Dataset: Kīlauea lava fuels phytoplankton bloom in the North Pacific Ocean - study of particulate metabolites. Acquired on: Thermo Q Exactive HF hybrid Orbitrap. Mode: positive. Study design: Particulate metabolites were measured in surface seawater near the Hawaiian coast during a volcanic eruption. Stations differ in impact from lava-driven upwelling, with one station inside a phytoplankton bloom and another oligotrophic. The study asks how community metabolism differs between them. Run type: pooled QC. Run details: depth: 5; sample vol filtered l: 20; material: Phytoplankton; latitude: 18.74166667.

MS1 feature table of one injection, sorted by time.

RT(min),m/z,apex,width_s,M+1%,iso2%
3.56,119.086,3.9e4,15,-,-
3.57,163.039,6.8e4,5,-,-
3.57,111.522,4.0e4,3,-,-
3.57,159.006,4.3e4,78,-,-
3.58,120.024,7.6e5,2,-,-
3.59,120.024,8.0e5,1,-,-
3.59,216.096,1.0e5,2,-,-
3.60,222.628,4.5e4,32,-,-
3.60,213.284,3.8e4,19,-,-
3.61,111.092,4.6e5,1,-,-
3.61,99.014,6.4e4,5,-,-
3.61,214.900,3.5e4,15,-,-
3.61,157.086,5.1e4,5,-,-
3.61,316.223,3.2e4,7,-,-
3.62,120.024,8.1e5,2,-,-
3.62,243.044,6.9e4,4,-,-
3.62,262.988,4.4e4,3,-,-
3.62,234.034,3.7e4,3,-,-
3.62,226.045,3.8e4,3,-,-
3.62,234.993,3.7e4,3,-,-
3.63,432.280,4.0e5,4,21,-
3.63,216.095,9.0e4,3,-,-
3.64,91.028,1.1e5,209,-,-
3.65,415.254,5.0e4,4,-,-
3.65,141.983,7.0e4,76,-,-
3.65,214.064,3.5e4,5,-,-
3.66,120.024,8.0e5,4,2,-
3.66,157.086,3.8e4,2,-,-
3.66,170.981,3.3e4,9,-,-
3.68,111.522,4.5e4,6,-,-
3.68,214.115,3.2e4,2,-,-
3.69,216.095,9.5e4,8,-,-
3.69,247.167,8.5e4,11,-,-
3.70,206.045,7.3e4,4,-,-
3.71,157.086,4.0e4,2,-,-
3.71,99.014,5.4e4,2,-,-
3.72,446.260,3.9e4,3,-,-
3.74,120.024,7.1e5,1,-,-
3.74,234.134,6.1e4,4,-,-
3.75,217.107,2.9e5,4,11,-
3.75,173.081,7.1e4,4,-,-
3.75,239.089,6.3e4,3,-,-
3.75,124.044,6.0e4,13,-,-
3.75,262.165,6.0e4,3,-,-
3.76,279.170,8.1e4,4,22,-
3.77,111.522,5.4e4,4,-,-
3.77,120.024,7.1e5,5,-,-
3.77,216.095,1.0e5,9,-,-
3.77,119.085,3.4e4,3,-,-
3.78,214.064,3.1e4,2,-,-
3.79,188.563,1.4e5,8,-,-
3.79,111.538,3.2e4,5,-,-
3.80,111.522,4.6e4,3,-,-
3.81,156.991,2.0e5,3,-,-
3.82,157.086,3.9e4,4,-,-
3.83,123.046,3.4e4,16,-,-
3.85,207.985,3.2e4,135,-,-
3.87,111.522,6.0e4,3,-,-
3.87,123.046,4.1e4,9,-,-
3.87,120.024,6.7e5,3,-,-
3.87,188.563,1.2e5,3,-,-
3.88,151.091,5.9e4,4,-,-
3.88,99.014,5.8e4,7,-,-
3.89,236.113,5.2e4,4,-,-
3.89,183.078,3.9e4,4,-,-
3.89,119.086,3.7e4,7,-,-
3.89,454.218,3.1e4,3,-,-
3.89,329.149,5.1e4,3,-,-
3.89,159.065,3.4e4,4,-,-
3.90,111.522,4.5e4,2,-,-
3.92,171.101,3.2e4,8,-,-
3.92,172.133,1.3e5,8,-,-
3.93,111.021,5.3e5,28,-,-
3.93,188.128,3.0e5,3,10,-
3.93,142.123,1.8e5,3,-,-
3.93,233.186,1.7e5,3,11,-
3.93,170.118,4.2e5,3,9,-
3.93,124.112,8.9e4,3,-,-
3.93,210.110,6.8e4,3,-,-
3.96,188.563,1.6e5,6,-,-
3.97,111.522,4.8e4,5,-,-
3.98,433.029,6.8e4,56,-,-
3.98,227.148,4.4e4,5,-,-
3.98,162.055,3.4e4,3,-,-
3.98,119.086,3.3e4,6,-,-
3.99,111.985,1.2e5,346,-,-
3.99,111.021,5.5e5,18,-,-
4.01,99.014,5.2e4,7,-,-
4.01,102.028,3.3e4,7,-,-
4.01,123.046,4.0e4,4,-,-
4.02,156.991,2.4e5,11,-,-
4.02,222.628,4.7e4,7,-,-
4.05,214.064,3.2e4,11,-,-
4.06,120.024,5.9e5,4,-,-
4.06,457.241,6.9e4,3,33,-
4.06,123.046,5.2e4,4,-,-
4.07,158.003,7.0e5,227,-,-
4.07,329.150,4.4e4,3,-,-
4.07,157.086,3.9e4,8,-,-
4.07,169.977,6.1e5,472,4,-
